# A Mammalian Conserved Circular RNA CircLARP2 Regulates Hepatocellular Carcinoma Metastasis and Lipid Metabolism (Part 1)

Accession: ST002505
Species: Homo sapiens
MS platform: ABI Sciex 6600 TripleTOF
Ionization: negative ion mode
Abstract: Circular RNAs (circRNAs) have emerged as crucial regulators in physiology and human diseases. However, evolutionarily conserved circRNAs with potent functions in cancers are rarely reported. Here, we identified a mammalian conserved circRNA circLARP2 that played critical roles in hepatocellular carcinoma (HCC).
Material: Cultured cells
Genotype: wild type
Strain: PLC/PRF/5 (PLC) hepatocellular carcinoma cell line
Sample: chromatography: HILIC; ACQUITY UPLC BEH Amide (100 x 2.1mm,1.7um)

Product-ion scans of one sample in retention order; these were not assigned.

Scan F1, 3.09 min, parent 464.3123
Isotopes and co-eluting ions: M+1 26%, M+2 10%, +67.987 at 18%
78.959; 8
140.008; 10
140.014; 6
140.975; 4
142.973; 4
176.073; 4
196.035; 39
267.267; 10
403.254; 8
464.307; 100

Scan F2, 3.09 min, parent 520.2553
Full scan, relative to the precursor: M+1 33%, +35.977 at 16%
140.009; 14
196.035; 43
267.260; 14
295.261; 14
403.251; 14
462.292; 100
463.293; 14
464.307; 100
465.297; 14
465.325; 14

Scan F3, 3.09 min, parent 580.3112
224.063; 14
281.249; 79
303.229; 35
305.238; 21
506.305; 100
528.298; 39
528.317; 48
530.296; 21
530.319; 44
530.348; 21

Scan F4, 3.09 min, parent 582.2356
224.070; 18
281.239; 18
282.251; 18
283.260; 27
327.229; 45
506.318; 64
508.328; 51
524.266; 100
528.317; 27
530.322; 45

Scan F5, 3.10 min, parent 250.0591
82.042; 100

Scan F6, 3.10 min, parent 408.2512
78.959; 23
87.057; 8
87.972; 8
99.055; 15
134.993; 8
140.011; 8
140.979; 15
142.973; 8
196.035; 15
408.246; 100

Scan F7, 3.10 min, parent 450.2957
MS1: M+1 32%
78.959; 30
140.013; 20
152.990; 10
171.005; 10
196.037; 100
253.221; 51
253.252; 20
389.235; 20
408.238; 30
408.266; 20

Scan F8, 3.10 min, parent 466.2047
78.962; 12
139.055; 12
140.008; 12
196.037; 62
241.212; 19
265.252; 31
269.246; 25
401.247; 19
408.252; 19
462.296; 100

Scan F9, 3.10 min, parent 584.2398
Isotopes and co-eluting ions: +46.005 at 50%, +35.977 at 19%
281.253; 57
303.231; 57
305.241; 43
327.229; 43
329.255; 43
506.318; 100
506.331; 72
524.259; 29
526.291; 43
530.331; 29

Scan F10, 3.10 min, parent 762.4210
240.785; 7
327.242; 7
506.318; 14
524.282; 14
526.281; 14
585.227; 7
675.485; 7
726.485; 7
762.429; 100

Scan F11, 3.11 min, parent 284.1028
94.930; 100

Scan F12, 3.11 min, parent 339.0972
41.999; 100
97.042; 50
179.085; 50
303.126; 50
303.143; 50

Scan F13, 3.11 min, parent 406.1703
128.056; 100
130.081; 100
142.064; 100
166.092; 100
186.051; 100
233.016; 100
274.873; 100
387.908; 100
388.877; 100

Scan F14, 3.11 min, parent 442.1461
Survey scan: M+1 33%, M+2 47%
80.960; 33
96.013; 100
111.019; 33
113.035; 33
170.061; 33
250.085; 33
256.104; 33
257.084; 33
279.085; 33
332.119; 67

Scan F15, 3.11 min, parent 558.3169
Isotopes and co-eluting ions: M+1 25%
224.065; 4
281.249; 52
282.249; 6
283.260; 14
303.238; 4
504.302; 2
506.318; 100
507.339; 4
508.324; 15

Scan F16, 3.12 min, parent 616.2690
92.924; 33
94.923; 100
94.981; 33
281.234; 33
315.993; 33
402.162; 33
506.308; 100
506.330; 100
508.334; 67
580.240; 67

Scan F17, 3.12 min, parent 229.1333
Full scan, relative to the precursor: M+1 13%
46.993; 100
83.025; 50
87.007; 50
91.056; 100
101.025; 50
117.029; 50
148.039; 50

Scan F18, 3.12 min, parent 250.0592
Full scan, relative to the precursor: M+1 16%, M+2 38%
82.038; 100
218.125; 50
234.114; 50
235.119; 50

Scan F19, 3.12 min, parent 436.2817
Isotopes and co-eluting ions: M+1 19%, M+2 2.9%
78.958; 52
121.999; 2
140.016; 35
142.974; 2
153.003; 5
195.972; 2
196.037; 100
197.047; 2
239.237; 31
375.231; 18

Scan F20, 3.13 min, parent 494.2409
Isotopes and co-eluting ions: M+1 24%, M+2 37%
140.011; 11
196.040; 14
224.069; 5
239.235; 5
253.219; 31
269.232; 5
269.248; 11
281.246; 74
436.285; 100
478.289; 11

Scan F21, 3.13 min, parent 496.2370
196.042; 8
269.239; 8
281.249; 8
300.984; 8
375.228; 8
436.279; 100
437.277; 8
438.300; 8
494.312; 8
494.349; 8

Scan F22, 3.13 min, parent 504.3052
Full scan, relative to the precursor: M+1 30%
224.063; 10
227.202; 7
242.077; 7
279.226; 100
280.239; 7
307.250; 7
436.273; 25
436.291; 7
438.280; 7
504.302; 16

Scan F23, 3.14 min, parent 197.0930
116.076; 100
162.836; 50

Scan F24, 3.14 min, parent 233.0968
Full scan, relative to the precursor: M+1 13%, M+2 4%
74.023; 20
81.035; 80
83.053; 100
196.913; 20
214.912; 20

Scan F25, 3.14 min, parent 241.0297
41.003; 33
98.002; 33
128.035; 100
159.071; 33
178.886; 33
233.151; 33

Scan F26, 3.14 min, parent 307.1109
41.999; 28
82.018; 14
91.055; 28
98.023; 100
115.050; 14
116.075; 14
117.029; 14
134.054; 14
137.069; 28
229.137; 42

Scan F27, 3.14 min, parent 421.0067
148.030; 50
187.035; 50
229.133; 100
313.067; 50
385.000; 50

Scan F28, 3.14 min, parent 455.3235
141.019; 33
145.099; 67
455.325; 100

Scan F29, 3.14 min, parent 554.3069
196.035; 14
224.063; 22
255.235; 59
267.228; 14
279.233; 42
357.277; 29
436.282; 14
480.311; 52
492.336; 29
504.309; 100

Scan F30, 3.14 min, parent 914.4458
255.228; 31
279.228; 31
480.289; 62
492.330; 31
492.349; 31
504.312; 93
848.451; 31
878.450; 46
878.475; 77
914.444; 100
